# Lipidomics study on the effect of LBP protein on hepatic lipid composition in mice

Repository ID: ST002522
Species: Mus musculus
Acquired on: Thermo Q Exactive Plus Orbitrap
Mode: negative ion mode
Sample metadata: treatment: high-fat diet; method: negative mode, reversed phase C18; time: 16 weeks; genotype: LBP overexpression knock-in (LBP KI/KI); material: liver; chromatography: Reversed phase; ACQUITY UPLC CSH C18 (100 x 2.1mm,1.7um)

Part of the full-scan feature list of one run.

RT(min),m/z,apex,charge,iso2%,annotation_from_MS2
10.42,770.562,3.2e5,1,-,
10.42,1028.530,3.1e5,1,-,
10.45,1034.548,6.8e5,-,-,
10.47,784.506,1.0e6,1,-,
10.49,716.519,6.4e6,1,10,
10.52,318.735,4.2e5,-,-,
10.54,766.534,1.3e8,1,13,
10.54,834.522,1.0e7,1,15,
10.54,1534.075,2.6e6,1,41,
10.54,1556.057,9.1e5,1,46,
10.54,912.465,6.6e5,1,21,
10.54,850.495,3.7e5,-,-,
10.56,792.550,1.9e6,1,-,PE 40:5; C45H80NO8P [M-H]-
10.56,896.493,9.8e5,1,17,
10.56,851.508,4.0e5,-,-,
10.56,864.503,3.6e5,1,-,
10.59,902.509,2.6e6,1,18,
10.59,970.496,1.0e6,1,-,
10.59,824.494,6.1e5,1,32,
10.59,964.479,5.0e5,1,-,
10.59,1038.483,3.6e5,1,-,
10.59,980.453,3.6e5,1,-,
10.66,880.602,2.7e6,1,21,
10.66,1480.880,1.2e6,1,42,
10.66,948.590,5.2e5,1,-,
10.68,992.577,1.2e6,1,17,
10.68,1060.564,4.6e5,1,-,
10.70,856.602,1.9e7,1,16,PC 38:3; C46H86NO8P [M+HCOO]-
10.70,924.590,3.4e6,1,16,C48H88NNaO12P-
10.70,846.574,4.5e5,1,41,
10.73,1454.864,3.8e6,1,39,
10.73,1522.850,4.5e5,1,35,
10.75,742.535,2.1e7,1,13,
10.75,810.522,3.2e6,1,13,
10.75,774.539,1.7e6,1,-,C45H77NO7P-
10.75,818.587,6.3e5,1,12,
10.77,878.509,1.2e6,1,14,
10.77,750.539,1.2e6,1,15,
10.77,946.496,5.0e5,1,-,
10.77,584.522,4.9e5,1,-,
10.79,868.602,6.0e5,1,16,PC 39:4; C47H86NO8P [M+HCOO]-
10.79,666.429,5.0e5,1,-,
10.84,790.593,4.8e5,1,14,
10.89,1099.266,3.8e5,1,100,
10.93,780.551,4.0e5,1,18,
10.93,776.553,3.1e5,1,-,C45H80NO7P [M-H]-
10.98,792.551,2.8e6,1,14,
10.98,860.538,6.3e5,1,18,
10.98,452.920,4.4e5,1,-,
10.98,446.903,3.3e5,1,-,
10.98,928.526,3.2e5,1,-,
11.00,844.603,4.9e5,1,15,PC 37:2; C45H86NO8P [M+HCOO]-
11.02,768.551,4.7e6,1,11,
11.02,836.538,1.1e6,1,15,
11.02,882.619,1.0e6,1,14,
11.02,904.525,5.2e5,1,16,
11.07,856.603,8.1e5,1,16,PC 38:3; C46H86NO8P [M+HCOO]-
11.09,700.525,4.4e5,1,-,C39H76NO7P [M-H]-
11.12,750.540,3.5e6,1,14,C43H77NO7P-
11.12,316.737,1.4e6,-,-,
11.12,780.551,8.0e5,1,13,
11.12,818.528,7.3e5,1,15,
11.12,318.735,6.3e5,-,-,
11.12,886.514,3.7e5,1,-,
11.12,776.556,3.3e5,1,-,C45H80NO7P [M-H]-
11.18,520.907,3.2e5,-,-,
11.23,806.588,2.8e6,1,14,
11.23,874.575,6.5e5,1,-,
11.25,829.640,1.5e6,1,15,SM 40:2;O2; C45H89N2O6P [M+HCOO]-
11.25,1468.881,9.0e5,1,38,
11.25,897.627,3.5e5,1,-,
11.28,537.485,3.1e5,1,-,
11.30,803.624,3.5e6,1,13,SM 38:1;O2; C43H87N2O6P [M+HCOO]-
11.30,1185.728,1.1e6,1,28,
11.30,871.611,6.4e5,1,22,C45H89N2NaO10P-
11.32,832.603,2.2e7,1,15,
11.32,900.590,3.9e6,1,16,
11.32,968.577,1.4e6,1,15,
11.32,1036.564,6.3e5,1,21,
11.32,822.574,5.4e5,1,36,
11.32,890.561,3.7e5,1,39,
11.35,794.566,1.7e6,1,14,
11.35,862.553,3.5e5,1,-,
11.35,726.540,3.1e5,1,-,C41H78NO7P [M-H]-
11.37,882.618,7.3e5,1,18,PC 40:4; C48H88NO8P [M+HCOO]-
11.39,855.655,8.8e5,1,18,SM 42:3;O2; C47H91N2O6P [M+HCOO]-
11.44,858.619,1.1e6,1,17,PC 38:2; C46H88NO8P [M+HCOO]-
11.44,829.640,6.0e5,1,-,SM 40:2;O2; C45H89N2O6P [M+HCOO]-
11.53,378.916,5.2e5,-,-,
11.58,610.539,1.0e6,1,10,C37H72NO5-
11.58,692.445,1.0e6,1,11,
11.58,600.510,5.7e5,1,30,
11.65,744.551,4.9e6,1,12,
11.65,812.538,1.1e6,1,12,
11.65,880.525,5.4e5,1,-,
11.69,794.567,7.2e5,1,15,C45H82NO8P [M-H]-
11.74,800.622,5.1e5,1,13,C45H86NO10-
11.76,1482.898,1.0e6,1,36,
11.83,843.656,5.0e5,1,16,SM 41:2;O2; C46H91N2O6P [M+HCOO]-
11.90,817.641,9.3e5,1,13,SM 39:1;O2; C44H89N2O6P [M+HCOO]-
11.92,778.572,7.0e5,1,14,C45H81NO7P-
11.97,242.942,4.4e5,-,-,
12.04,1187.745,4.0e5,1,31,
12.25,778.572,4.0e5,1,-,C45H82NO7P [M-H]-
12.27,276.797,4.0e5,-,-,
12.36,857.671,9.9e6,1,17,SM 42:2;O2; C47H93N2O6P [M+HCOO]-
12.36,925.658,2.3e6,1,14,C49H95N2NaO10P-
12.36,993.645,9.6e5,1,19,
12.36,1061.632,4.7e5,1,20,
12.36,224.802,3.1e5,-,-,
12.39,847.641,3.9e5,1,35,
12.43,1247.301,5.3e5,1,-,
12.43,223.026,3.8e5,-,-,
12.46,831.655,1.6e7,1,14,
12.46,899.642,3.4e6,1,16,
12.46,967.630,1.4e6,1,15,
12.46,293.174,7.1e5,1,-,C17H25O4-
12.46,1035.617,6.0e5,1,19,
12.46,821.627,5.7e5,1,43,
12.46,683.524,3.6e5,1,-,
12.46,889.613,3.4e5,1,-,
12.46,1103.603,3.1e5,1,-,
12.66,772.582,4.0e5,1,-,C43H84NO8P [M-H]-
12.68,514.890,3.4e5,1,-,
12.71,746.492,1.4e6,1,8,
12.71,664.585,1.3e6,1,9,C41H78NO5-
12.71,654.557,5.9e5,-,-,
12.73,655.560,5.9e5,1,15,
12.75,720.476,2.7e6,1,9,
12.75,638.570,2.0e6,1,10,
12.75,628.541,1.1e6,1,32,
12.77,854.669,5.1e5,1,18,C49H92NO10-
12.82,772.507,1.8e6,1,10,
12.82,690.601,8.2e5,1,14,
12.82,680.572,5.3e5,1,40,
12.84,828.653,1.8e6,1,17,
12.84,910.560,7.2e5,1,13,
12.84,818.624,6.9e5,1,41,
12.84,896.640,3.4e5,1,-,
12.87,664.585,6.7e5,1,-,
12.87,310.929,3.7e5,1,-,
12.89,746.492,1.2e6,1,11,
12.89,654.556,4.0e5,-,-,
13.01,845.671,3.5e6,1,16,C46H93N2O6P [M+HCOO]-
13.01,913.658,9.0e5,1,16,
13.01,981.646,4.2e5,1,19,
13.23,760.507,6.8e5,1,11,
13.23,678.601,3.8e5,1,-,
13.26,766.517,3.9e5,1,-,
13.30,652.585,5.2e5,1,-,
13.33,734.492,9.6e5,1,11,
13.37,842.668,3.4e5,1,17,
13.42,760.507,4.3e5,1,-,
13.51,394.888,8.2e5,1,9,
13.51,326.901,4.0e5,1,-,
13.54,859.687,5.1e6,1,15,
13.54,927.674,1.3e6,1,14,
13.54,995.661,6.8e5,1,16,
13.54,1063.648,3.4e5,1,22,
13.69,520.907,5.5e5,-,-,
13.69,446.903,3.8e5,-,-,
13.76,774.523,8.6e6,1,11,
13.76,692.616,6.7e6,1,12,
13.76,682.587,3.4e6,-,-,
13.76,709.606,1.3e6,1,12,
13.76,684.589,1.2e6,1,11,
13.83,748.507,1.1e7,1,11,
13.83,666.601,8.2e6,1,12,C41H80NO5-
13.83,656.572,4.4e6,1,33,
13.83,683.591,1.9e6,-,-,
13.83,734.588,3.7e5,1,-,
13.85,384.933,7.8e5,-,-,
13.88,248.959,8.1e5,1,-,
13.88,856.684,7.4e5,1,-,
13.92,588.895,3.9e5,-,-,
13.94,774.523,6.6e5,-,-,
13.97,752.484,3.6e5,1,-,
14.03,316.946,9.4e5,-,-,
14.06,452.920,7.7e5,-,-,
14.13,776.539,5.0e5,1,-,
14.20,750.523,7.8e5,1,-,
14.20,668.617,3.6e5,1,-,C41H82NO5-
14.33,670.588,1.3e6,1,32,
14.36,762.523,4.3e6,1,10,
14.36,680.616,2.4e6,1,11,C42H82NO5-
14.36,697.606,5.0e5,1,-,
14.58,462.875,3.2e5,-,-,
14.81,776.538,6.4e6,1,12,
14.81,694.632,4.4e6,1,12,C43H84NO5-
14.81,684.603,2.5e6,1,34,
14.81,711.622,8.4e5,1,14,
14.93,794.618,6.9e5,1,19,
15.08,778.554,3.9e5,1,-,
15.20,790.554,3.5e5,1,-,
15.33,1421.941,4.6e5,1,38,
15.38,1447.956,4.7e6,1,47,
15.38,1469.938,1.3e6,1,44,
15.38,352.705,6.6e5,-,-,
15.38,354.702,5.9e5,-,-,
15.38,444.640,5.5e5,-,-,
